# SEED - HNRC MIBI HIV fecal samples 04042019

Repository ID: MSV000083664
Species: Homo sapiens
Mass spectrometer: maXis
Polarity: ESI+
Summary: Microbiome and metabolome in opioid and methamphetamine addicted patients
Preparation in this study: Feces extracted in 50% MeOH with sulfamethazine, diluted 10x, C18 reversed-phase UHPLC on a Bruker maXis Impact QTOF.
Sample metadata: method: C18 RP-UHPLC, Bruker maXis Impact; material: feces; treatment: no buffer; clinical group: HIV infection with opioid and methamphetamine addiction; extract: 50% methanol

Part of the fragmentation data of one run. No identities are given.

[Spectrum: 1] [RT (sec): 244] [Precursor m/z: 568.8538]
MZ|Relative %
89.0589|63
102.0648|10
133.0853|100
140.0670|5
144.0755|16
155.1008|10
166.0882|8
175.0939|6
177.1119|39
221.1369|9

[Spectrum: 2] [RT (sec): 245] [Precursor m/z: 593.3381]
MZ|Relative %
133.0855|4
343.1654|100
344.1712|51
345.1752|9
466.2342|6
467.2397|6
468.2488|8
469.2551|6
591.3177|16
593.3315|11

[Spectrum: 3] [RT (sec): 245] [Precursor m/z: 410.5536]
MZ|Relative %
80.0543|35
89.0589|100
102.0686|46
124.0811|31
133.0863|90
177.1106|70
189.0415|49
233.0711|42
277.0951|32
408.8827|76

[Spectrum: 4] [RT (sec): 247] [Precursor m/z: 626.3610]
MZ|Relative %
89.0608|5
133.0880|8
144.0802|6
166.0927|3
177.1152|5
188.1066|2
623.0430|11
623.3498|2
624.0450|3
626.3601|100

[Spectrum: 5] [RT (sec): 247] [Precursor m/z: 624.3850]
MZ|Relative %
89.0613|3
133.0880|6
177.1147|3
393.9789|2
455.9957|2
476.0027|2
477.9980|4
540.0165|11
558.0273|4
622.0402|100

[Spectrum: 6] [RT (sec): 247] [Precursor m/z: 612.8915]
MZ|Relative %
89.0613|71
133.0880|100
144.0798|30
155.1030|12
166.0938|14
177.1150|41
221.1422|23
365.1535|34
366.1615|17
490.2389|15

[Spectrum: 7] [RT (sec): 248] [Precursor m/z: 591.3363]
MZ|Relative %
343.1763|100
344.1813|39
345.1877|9
466.2488|6
467.2542|5
468.2627|4
469.2709|3
470.2799|6
591.3349|14

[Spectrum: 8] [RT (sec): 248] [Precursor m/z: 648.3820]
MZ|Relative %
89.0625|4
133.0894|11
144.0811|5
166.0943|5
177.1171|7
188.1103|1
210.1217|1
221.1463|2
645.3718|3
648.3818|100

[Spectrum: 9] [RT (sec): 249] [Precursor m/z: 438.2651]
MZ|Relative %
89.0622|72
133.0895|100
144.0814|47
152.0629|18
166.0962|18
177.1175|65
207.0639|17
221.1435|19
233.0770|23
277.1028|30

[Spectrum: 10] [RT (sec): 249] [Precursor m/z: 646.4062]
MZ|Relative %
80.0565|8
89.0617|64
133.0903|100
144.0812|38
155.1039|10
166.0940|25
177.1186|42
178.1210|9
188.1089|11
221.1454|17

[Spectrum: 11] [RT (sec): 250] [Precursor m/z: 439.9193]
MZ|Relative %
73.0294|37
89.0610|100
90.0663|18
102.0701|33
133.0883|100
144.0810|35
177.1165|59
189.0447|18
233.0727|18
437.9096|21

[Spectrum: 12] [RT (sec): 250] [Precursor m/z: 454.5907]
MZ|Relative %
89.0613|63
133.0885|100
144.0806|29
177.1169|78
188.1059|17
189.0499|22
221.1418|32
233.0743|32
303.1199|18
452.9227|47

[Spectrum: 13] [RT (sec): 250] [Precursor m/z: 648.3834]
MZ|Relative %
80.0553|9
87.0458|7
89.0613|40
102.0698|13
124.0840|12
133.0885|72
146.0972|5
177.1170|22
221.1458|5
648.3776|100

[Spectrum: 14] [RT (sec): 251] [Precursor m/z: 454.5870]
MZ|Relative %
89.0602|85
102.0692|22
133.0871|100
144.0792|33
146.0933|13
166.0924|21
177.1175|24
221.1418|19
393.2169|17
452.9172|22

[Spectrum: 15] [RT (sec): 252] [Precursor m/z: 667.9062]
MZ|Relative %
87.0468|8
89.0617|33
124.0795|14
133.0876|100
144.0779|15
146.0959|7
155.1009|19
177.1139|31
188.1060|7
210.1177|8

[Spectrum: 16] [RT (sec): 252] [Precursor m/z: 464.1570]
MZ|Relative %
89.0605|56
98.0973|26
133.0873|56
144.0791|33
164.0725|26
176.0734|55
177.1142|40
301.0895|100
303.0854|56
464.1563|91

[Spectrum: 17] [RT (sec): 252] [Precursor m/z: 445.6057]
MZ|Relative %
128.0725|16
133.0865|2
161.1348|3
255.2132|2
273.2255|3
430.3372|100
431.3421|17
432.3434|3

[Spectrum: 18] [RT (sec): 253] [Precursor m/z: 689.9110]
MZ|Relative %
89.0593|58
102.0667|22
131.0694|9
133.0851|100
134.0907|12
144.0759|21
155.0995|12
166.0921|13
177.1145|36
221.1381|14

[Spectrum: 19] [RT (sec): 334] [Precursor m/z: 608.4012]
MZ|Relative %
89.0586|27
121.0619|37
133.0851|100
147.0819|24
165.0922|35
177.1261|85
194.0817|36
221.1532|53
289.1555|70
301.1564|56

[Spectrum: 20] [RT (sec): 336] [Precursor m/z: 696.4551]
MZ|Relative %
121.0627|44
133.0854|100
147.0814|39
165.0892|23
177.1249|54
178.1242|20
221.1524|60
222.1560|28
679.4409|27
696.4536|38

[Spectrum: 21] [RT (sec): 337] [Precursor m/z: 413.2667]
MZ|Relative %
411.2525|10
413.2674|100

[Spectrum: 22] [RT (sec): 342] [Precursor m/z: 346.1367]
MZ|Relative %
120.9277|4
136.9215|100
138.9190|5
154.9319|39
172.9424|16
190.9530|7
261.1726|4
305.1084|6
323.1198|6
341.1293|4

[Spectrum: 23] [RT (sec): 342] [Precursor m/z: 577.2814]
MZ|Relative %
142.9382|24
311.1267|100
312.1292|13
313.1248|5

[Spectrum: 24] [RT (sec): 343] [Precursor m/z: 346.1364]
MZ|Relative %
136.9212|100
138.9154|4
154.9318|41
172.9418|17
190.9576|4
192.8785|3
261.1733|3
305.1089|10
323.1166|5
341.1282|5

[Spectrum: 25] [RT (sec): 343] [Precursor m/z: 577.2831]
MZ|Relative %
142.9384|22
144.9350|2
311.1270|100
312.1300|13
313.1238|4
329.1386|2

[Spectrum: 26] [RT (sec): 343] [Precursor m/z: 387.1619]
MZ|Relative %
136.9213|100
138.9179|4
154.9319|48
172.9427|18
190.9536|6
192.8763|4
305.1097|25
323.1197|21
324.1185|6
341.1301|20

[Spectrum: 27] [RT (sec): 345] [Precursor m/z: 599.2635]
MZ|Relative %
133.0847|2
142.9379|18
144.9412|2
259.2058|2
311.1264|100
312.1298|18
313.1235|10
329.1351|2
525.2850|2
599.2597|7

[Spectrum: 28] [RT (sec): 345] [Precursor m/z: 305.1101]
MZ|Relative %
120.9269|5
136.9213|100
138.9145|3
154.9325|37
172.9425|12
223.1379|4
243.1620|6
279.1932|3
303.3073|6

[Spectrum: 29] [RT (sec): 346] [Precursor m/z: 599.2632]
MZ|Relative %
142.9387|21
311.1264|100
312.1299|12
313.1246|10
599.2610|6

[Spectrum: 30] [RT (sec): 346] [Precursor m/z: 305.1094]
MZ|Relative %
120.9277|5
136.9209|100
138.9302|5
154.9316|34
172.9438|14
190.9507|3
223.1333|3
225.1531|4
243.1620|4
303.3120|8

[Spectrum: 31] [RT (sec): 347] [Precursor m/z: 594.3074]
MZ|Relative %
142.9380|17
256.8711|2
274.8807|3
311.1262|100
312.1300|13
313.1241|3
329.1365|2
425.0624|3

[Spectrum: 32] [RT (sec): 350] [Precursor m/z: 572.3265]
MZ|Relative %
120.9562|29
142.9385|26
289.1435|46
290.1459|6
308.1463|4
311.1271|100
312.1333|6
438.2110|4
522.3049|13
522.8132|11

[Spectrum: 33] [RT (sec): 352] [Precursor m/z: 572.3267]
MZ|Relative %
120.9567|18
142.9394|21
289.1436|28
308.1440|10
309.1846|7
311.1256|100
407.1498|8
493.3118|16
522.3102|16
522.8121|9

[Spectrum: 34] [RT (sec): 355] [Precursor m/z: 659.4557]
MZ|Relative %
135.1193|5
221.1522|7
247.1686|6
311.1258|13
321.2574|6
339.2705|13
357.2790|100
358.2824|19
359.2843|5
610.3569|8

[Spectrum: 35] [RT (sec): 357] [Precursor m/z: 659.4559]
MZ|Relative %
163.1498|6
195.1386|8
221.1556|6
247.1667|8
275.2034|7
311.1263|19
339.2639|6
355.2617|6
357.2793|100
358.2810|25

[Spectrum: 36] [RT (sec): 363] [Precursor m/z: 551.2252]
MZ|Relative %
133.0867|10
147.0793|4
165.0907|8
177.1118|6
205.1604|9
209.1168|4
249.1837|9
277.2173|5
359.2041|7
551.2252|100

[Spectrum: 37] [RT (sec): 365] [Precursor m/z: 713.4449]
MZ|Relative %
133.0843|1
713.4451|100

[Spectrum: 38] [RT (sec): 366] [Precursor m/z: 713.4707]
MZ|Relative %
713.4705|100

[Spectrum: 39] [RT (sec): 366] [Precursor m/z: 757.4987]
MZ|Relative %
133.0908|1
757.4988|100

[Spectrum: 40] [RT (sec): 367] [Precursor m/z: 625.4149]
MZ|Relative %
133.0901|5
393.9844|4
476.0107|3
478.0063|5
540.0254|12
558.0355|4
588.3685|5
622.0511|98
623.0545|22
625.4149|100

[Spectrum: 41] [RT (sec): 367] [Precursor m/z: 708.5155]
MZ|Relative %
87.0464|10
89.0627|44
131.0741|11
133.0904|100
134.0946|9
175.1033|14
177.1187|44
221.1463|10
259.2146|9
708.5141|10

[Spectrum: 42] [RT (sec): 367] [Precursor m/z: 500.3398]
MZ|Relative %
89.0665|13
133.0962|15
147.0921|8
177.1261|6
393.2413|5
437.2699|7
481.3007|6
497.3260|6
497.8279|5
500.3351|100

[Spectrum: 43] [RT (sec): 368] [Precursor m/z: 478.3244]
MZ|Relative %
89.0667|18
133.0962|20
147.0922|14
177.1264|8
191.1218|7
393.2423|7
437.2711|9
475.3118|8
475.8137|7
478.3201|100

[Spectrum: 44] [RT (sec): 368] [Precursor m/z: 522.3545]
MZ|Relative %
89.0664|10
133.0962|14
147.0919|6
177.1260|6
393.2408|4
437.2708|5
481.3000|6
519.3407|5
519.8435|4
522.3502|100

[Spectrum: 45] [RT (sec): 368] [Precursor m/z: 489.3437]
MZ|Relative %
89.0665|81
133.0963|100
147.0922|39
177.1256|51
191.1222|22
305.1823|34
349.2109|44
393.2399|38
437.2704|77
481.3001|75

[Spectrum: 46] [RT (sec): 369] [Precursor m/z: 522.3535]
MZ|Relative %
89.0662|9
133.0959|12
147.0917|5
177.1256|5
349.2102|4
393.2391|4
437.2697|5
481.2992|6
519.3396|4
522.3481|100

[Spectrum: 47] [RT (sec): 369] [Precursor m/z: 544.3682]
MZ|Relative %
89.0663|7
133.0959|11
147.0913|3
177.1254|5
393.2404|3
437.2686|4
481.2994|5
525.3275|5
541.3553|3
544.3633|100

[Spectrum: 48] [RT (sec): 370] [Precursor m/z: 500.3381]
MZ|Relative %
89.0665|9
133.0956|11
147.0918|7
177.1258|5
349.2111|5
393.2400|5
437.2694|7
481.2989|7
495.2949|5
500.3338|100

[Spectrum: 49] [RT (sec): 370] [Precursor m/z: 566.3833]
MZ|Relative %
89.0664|7
133.0959|9
144.0874|3
177.1251|4
393.2399|3
437.2701|3
481.2991|3
525.3275|5
563.3693|3
566.3782|100

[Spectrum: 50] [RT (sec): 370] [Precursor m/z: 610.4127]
MZ|Relative %
89.0661|5
133.0957|11
144.0876|4
166.1028|3
177.1254|5
481.2976|3
525.3278|4
569.3580|5
607.3980|3
610.4079|100

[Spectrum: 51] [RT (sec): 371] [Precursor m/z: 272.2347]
MZ|Relative %
67.0565|4
71.0889|8
81.0732|9
85.1047|8
90.0591|100
91.0609|3
95.0889|20
96.0935|3
109.1061|12
270.3291|5

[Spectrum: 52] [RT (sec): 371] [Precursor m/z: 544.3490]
MZ|Relative %
89.0638|7
90.0590|19
133.0918|9
144.0830|4
177.1201|4
272.2338|23
273.2380|5
481.2837|4
525.3127|4
544.3463|100

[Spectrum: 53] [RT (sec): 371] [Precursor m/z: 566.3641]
MZ|Relative %
133.0920|3
294.2175|100
295.2206|16
566.3610|37

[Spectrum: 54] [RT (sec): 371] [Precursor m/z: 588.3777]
MZ|Relative %
89.0632|7
133.0917|11
144.0832|5
177.1214|4
316.2009|100
317.2041|16
525.3136|4
569.3429|4
585.3668|4
588.3752|100

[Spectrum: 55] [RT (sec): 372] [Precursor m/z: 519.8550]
MZ|Relative %
89.0636|65
133.0920|100
144.0843|44
147.0871|34
166.1007|32
177.1187|50
221.1464|24
437.2573|38
449.3124|32
481.2855|64

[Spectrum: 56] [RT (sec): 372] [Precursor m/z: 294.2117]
MZ|Relative %
112.0391|18
223.1429|5
241.1522|5
259.1671|4
266.1847|8
267.1888|7
276.1982|5
284.1944|13
285.1984|9
294.2117|100

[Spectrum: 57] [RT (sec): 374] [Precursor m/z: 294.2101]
MZ|Relative %
112.0384|34
128.0039|4
223.1407|4
241.1559|7
266.1828|13
267.1889|8
270.1743|4
284.1968|19
285.1998|8
294.2083|100

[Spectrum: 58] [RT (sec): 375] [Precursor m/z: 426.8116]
MZ|Relative %
90.0565|43
223.1424|18
241.1521|14
259.1633|14
266.1845|90
284.1953|82
302.2067|51
310.1755|100
311.1781|17
328.1860|87

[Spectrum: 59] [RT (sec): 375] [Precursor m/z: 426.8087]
MZ|Relative %
90.0558|52
223.1408|21
241.1505|21
266.1829|89
267.1864|16
284.1942|85
285.1964|17
302.2040|52
310.1731|100
328.1847|90

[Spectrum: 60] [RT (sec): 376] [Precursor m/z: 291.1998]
MZ|Relative %
81.9960|8
112.0382|9
223.1428|22
225.1566|8
241.1506|23
259.1619|15
266.1819|100
267.1866|11
284.1930|83
285.1976|9

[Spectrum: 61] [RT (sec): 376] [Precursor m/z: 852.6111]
MZ|Relative %
310.1731|13
316.1905|100
328.1839|15
399.2234|7
537.4017|6
581.3914|82
582.3944|29
583.3965|5
757.4818|31
758.4850|11

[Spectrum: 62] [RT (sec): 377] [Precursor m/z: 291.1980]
MZ|Relative %
112.0376|13
223.1394|37
225.1534|13
241.1496|29
254.2132|14
259.1602|16
264.1657|15
266.1808|100
284.1908|90
285.1961|11

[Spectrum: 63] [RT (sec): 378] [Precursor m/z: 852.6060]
MZ|Relative %
310.1717|12
316.1889|100
328.1833|15
399.2205|7
581.3882|71
582.3929|26
583.3951|5
752.5218|6
757.4776|51
758.4827|21

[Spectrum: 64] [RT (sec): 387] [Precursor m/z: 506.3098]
MZ|Relative %
194.9993|5
395.1641|6
491.2992|8
506.3094|100

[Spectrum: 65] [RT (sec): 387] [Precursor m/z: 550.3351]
MZ|Relative %
548.3006|6
550.3344|100

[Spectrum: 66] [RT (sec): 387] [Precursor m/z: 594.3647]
MZ|Relative %
579.3521|5
594.3615|100

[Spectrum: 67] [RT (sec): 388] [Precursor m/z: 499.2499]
MZ|Relative %
104.1092|8
184.0780|24
238.1064|16
320.1518|20
338.1617|71
339.1663|12
380.2084|100
381.2123|25
406.1900|42
407.1933|10

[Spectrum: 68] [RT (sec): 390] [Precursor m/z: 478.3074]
MZ|Relative %
89.0636|5
121.0706|5
133.0928|6
177.1218|3
233.2027|6
407.2247|4
451.2525|4
475.2975|8
475.7982|8
478.3068|100

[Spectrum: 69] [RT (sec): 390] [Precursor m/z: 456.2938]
MZ|Relative %
89.0643|5
121.0713|9
133.0920|6
165.0987|4
233.2014|6
407.2242|5
451.2557|4
453.2848|13
453.7860|12
456.2920|100

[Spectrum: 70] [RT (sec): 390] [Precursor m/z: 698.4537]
MZ|Relative %
89.0638|5
121.0705|3
133.0927|9
144.0839|5
166.0990|3
177.1212|5
233.2014|7
277.2304|5
451.2547|4
698.4499|100

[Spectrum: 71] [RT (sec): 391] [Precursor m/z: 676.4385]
MZ|Relative %
89.0635|6
121.0702|4
133.0925|12
144.0844|5
177.1213|5
233.2027|8
277.2307|6
673.4282|5
673.9280|4
676.4355|100

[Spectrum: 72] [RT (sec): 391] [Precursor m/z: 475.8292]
MZ|Relative %
89.0639|47
93.0741|14
102.0721|16
121.0706|100
133.0923|58
147.0875|23
165.0993|26
177.1215|17
233.2018|39
277.2302|17

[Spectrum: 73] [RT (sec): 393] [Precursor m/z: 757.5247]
MZ|Relative %
409.2638|1
757.5253|100

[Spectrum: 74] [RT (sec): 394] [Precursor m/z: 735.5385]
MZ|Relative %
89.0654|44
121.0726|22
133.0945|91
147.0901|21
165.1019|25
177.1239|37
233.2056|81
234.2093|15
277.2347|100
278.2383|21

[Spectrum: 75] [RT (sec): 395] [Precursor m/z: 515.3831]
MZ|Relative %
89.0639|39
121.0704|64
133.0922|45
147.0875|30
165.0989|41
177.1225|13
233.2014|100
234.2051|20
277.2298|63
278.2332|14

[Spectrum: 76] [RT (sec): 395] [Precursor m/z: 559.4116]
MZ|Relative %
89.0639|39
121.0704|46
133.0922|56
147.0875|28
165.0989|39
177.1216|18
233.2014|100
234.2049|19
277.2299|81
278.2334|18

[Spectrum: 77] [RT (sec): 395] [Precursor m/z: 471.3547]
MZ|Relative %
89.0638|41
121.0704|100
133.0922|40
147.0875|36
165.0988|56
209.1274|13
233.2014|100
234.2048|19
277.2297|55
278.2331|12

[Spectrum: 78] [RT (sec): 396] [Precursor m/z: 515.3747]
MZ|Relative %
89.0624|38
121.0685|65
133.0901|48
147.0851|32
165.0963|44
209.1238|13
233.1977|100
234.2012|19
277.2254|65
278.2289|14

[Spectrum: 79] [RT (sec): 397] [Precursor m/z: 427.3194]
MZ|Relative %
89.0624|26
121.0684|100
133.0900|25
147.0849|24
165.0962|46
209.1242|10
233.1973|59
234.2012|12
277.2253|24
315.1902|15

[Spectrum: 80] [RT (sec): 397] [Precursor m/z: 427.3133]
MZ|Relative %
89.0613|25
121.0668|100
133.0882|24
147.0830|24
165.0940|44
209.1209|11
233.1944|60
234.1981|11
277.2216|23
315.1860|13

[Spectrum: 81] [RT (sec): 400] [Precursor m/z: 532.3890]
MZ|Relative %
89.0603|54
121.0657|59
133.0869|85
147.0817|31
165.0921|66
177.1142|29
233.1919|95
277.2184|100
403.2355|37
515.3613|27

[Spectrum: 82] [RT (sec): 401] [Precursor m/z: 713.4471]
MZ|Relative %
713.4468|100

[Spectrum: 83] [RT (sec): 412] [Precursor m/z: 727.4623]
MZ|Relative %
725.4439|1
727.4611|100

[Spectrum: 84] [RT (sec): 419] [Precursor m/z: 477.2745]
MZ|Relative %
87.0433|8
133.0850|6
165.0907|4
169.0459|3
233.1887|5
241.1014|4
345.2436|5
407.2036|7
475.2660|3
477.2759|100

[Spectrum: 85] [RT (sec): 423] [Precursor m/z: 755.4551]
MZ|Relative %
752.5037|1
755.4557|100

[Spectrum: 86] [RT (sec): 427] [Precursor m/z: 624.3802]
MZ|Relative %
393.9726|3
475.9947|3
477.9896|5
540.0069|12
558.0169|4
622.0287|100
624.3804|88

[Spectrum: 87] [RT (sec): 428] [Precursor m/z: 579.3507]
MZ|Relative %
579.3509|100

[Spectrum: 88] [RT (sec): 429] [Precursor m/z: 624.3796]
MZ|Relative %
393.9718|3
455.9878|2
475.9945|3
477.9918|5
540.0068|11
558.0168|4
622.0294|100
624.3806|42

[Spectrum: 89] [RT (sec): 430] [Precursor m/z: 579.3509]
MZ|Relative %
579.3506|100

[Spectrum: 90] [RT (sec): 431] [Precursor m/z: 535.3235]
MZ|Relative %
213.0732|1
535.3240|100

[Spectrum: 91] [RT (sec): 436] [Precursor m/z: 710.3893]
MZ|Relative %
121.0667|2
133.0862|3
177.1112|2
184.0735|2
191.1046|1
233.1932|2
234.1943|1
277.2202|2
708.4791|2
710.3901|100

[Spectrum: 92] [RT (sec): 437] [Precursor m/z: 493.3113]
MZ|Relative %
142.0609|2
491.2998|16
493.3142|100

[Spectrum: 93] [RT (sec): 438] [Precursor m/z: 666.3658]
MZ|Relative %
89.0590|2
133.0871|2
147.0821|1
177.1091|1
277.2173|4
278.2236|1
607.3883|2
608.3950|1
647.4316|1
666.3654|100

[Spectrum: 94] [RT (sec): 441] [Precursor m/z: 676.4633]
MZ|Relative %
101.0593|100
133.0849|9
147.0794|8
165.0906|14
233.1894|19
234.1967|9
277.2174|35
278.2181|10
321.2424|9
676.4617|45

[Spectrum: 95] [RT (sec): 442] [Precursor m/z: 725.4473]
MZ|Relative %
165.0909|2
343.2187|2
725.4500|100

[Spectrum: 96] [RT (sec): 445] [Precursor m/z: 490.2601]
MZ|Relative %
232.9104|1
378.1346|3
431.2739|5
432.2789|2
487.3588|30
488.3625|9
490.2592|100

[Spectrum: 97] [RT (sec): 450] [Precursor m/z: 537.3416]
MZ|Relative %
109.1003|2
128.9517|2
267.1647|6
285.1761|2
303.1825|5
497.2801|2
535.3591|41
537.3401|100

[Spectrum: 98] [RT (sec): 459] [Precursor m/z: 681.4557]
MZ|Relative %
681.2710|1
681.4548|100

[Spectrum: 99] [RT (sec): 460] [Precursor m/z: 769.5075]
MZ|Relative %
769.5080|100

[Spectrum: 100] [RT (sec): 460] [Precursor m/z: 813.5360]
MZ|Relative %
133.0848|1
184.0754|1
809.5611|1
810.5669|2
810.8035|1
811.5735|1
813.5338|100

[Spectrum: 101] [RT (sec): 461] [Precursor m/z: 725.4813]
MZ|Relative %
722.5155|1
725.4818|100

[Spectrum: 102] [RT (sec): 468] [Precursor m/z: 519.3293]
MZ|Relative %
159.1230|3
258.1068|3
307.1078|5
363.1736|3
461.3310|3
519.3311|100

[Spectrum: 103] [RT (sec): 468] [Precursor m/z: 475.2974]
MZ|Relative %
251.0459|43
252.0511|7
307.1088|40
308.1117|11
363.1705|44
364.1775|10
419.2361|3
475.3030|100

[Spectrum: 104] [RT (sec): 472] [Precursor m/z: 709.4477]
MZ|Relative %
133.0850|8
233.1915|6
277.2166|6
325.2096|8
709.4499|100

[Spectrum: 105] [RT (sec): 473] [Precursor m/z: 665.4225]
MZ|Relative %
233.1925|3
522.5206|5
665.4258|100

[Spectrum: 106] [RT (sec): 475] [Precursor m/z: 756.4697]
MZ|Relative %
89.0593|3
133.0861|6
144.0734|2
177.1113|4
221.1398|2
403.2849|7
756.4692|100

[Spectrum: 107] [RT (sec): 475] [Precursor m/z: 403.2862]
MZ|Relative %
125.0227|4
337.2086|3
359.2249|3
400.3987|4
403.2856|100

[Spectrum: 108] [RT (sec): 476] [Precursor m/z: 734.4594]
MZ|Relative %
133.0871|5
166.0917|3
188.1053|1
354.0819|2
359.2375|1
403.2866|3
669.4193|2
731.4506|2
734.4567|100

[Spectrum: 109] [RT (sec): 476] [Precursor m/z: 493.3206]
MZ|Relative %
363.1746|7
441.2266|5
490.3146|5
493.3197|100

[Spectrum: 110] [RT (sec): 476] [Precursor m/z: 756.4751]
MZ|Relative %
89.0599|11
377.2637|22
403.2869|100
404.2911|25
712.4557|22
756.4697|89

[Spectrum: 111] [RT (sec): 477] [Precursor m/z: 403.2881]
MZ|Relative %
98.9772|3
125.0209|3
359.2347|3
377.2335|2
400.4084|4
403.2871|100

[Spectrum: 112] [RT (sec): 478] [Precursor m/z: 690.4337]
MZ|Relative %
89.0615|1
128.9534|1
133.0867|3
177.0924|1
177.1146|1
277.2199|2
552.5505|1
611.3636|1
687.9229|1
690.4340|100

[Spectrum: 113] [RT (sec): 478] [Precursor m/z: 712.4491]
MZ|Relative %
133.0874|3
199.0963|3
210.1270|3
306.2870|3
403.2947|4
404.2772|2
668.4163|3
712.4468|100

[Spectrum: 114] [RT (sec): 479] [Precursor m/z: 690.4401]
MZ|Relative %
128.9563|2
133.0890|2
239.1115|2
403.2959|4
552.5436|3
646.8940|2
687.4348|3
690.4388|100

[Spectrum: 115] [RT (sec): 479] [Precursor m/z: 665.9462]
MZ|Relative %
80.9467|59
87.0427|59
89.0619|96
133.0890|100
166.0974|54
177.0963|74
213.1032|59

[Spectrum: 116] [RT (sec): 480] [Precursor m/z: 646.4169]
MZ|Relative %
89.0613|2
133.0891|2
171.0669|1
177.1133|1
233.1932|1
277.2186|1
519.2670|1
643.3973|2
643.8975|1
646.4105|100

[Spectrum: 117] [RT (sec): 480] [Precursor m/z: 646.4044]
MZ|Relative %
89.0611|2
128.9554|1
133.0862|1
177.1159|1
233.1937|1
239.1079|1
643.3952|1
643.8984|1
644.3948|1
646.4062|100

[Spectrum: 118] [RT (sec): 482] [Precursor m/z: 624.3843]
MZ|Relative %
393.9705|3
413.9769|2
455.9879|3
475.9954|3
477.9907|5
540.0059|13
558.0154|4
622.0286|100
624.3841|16
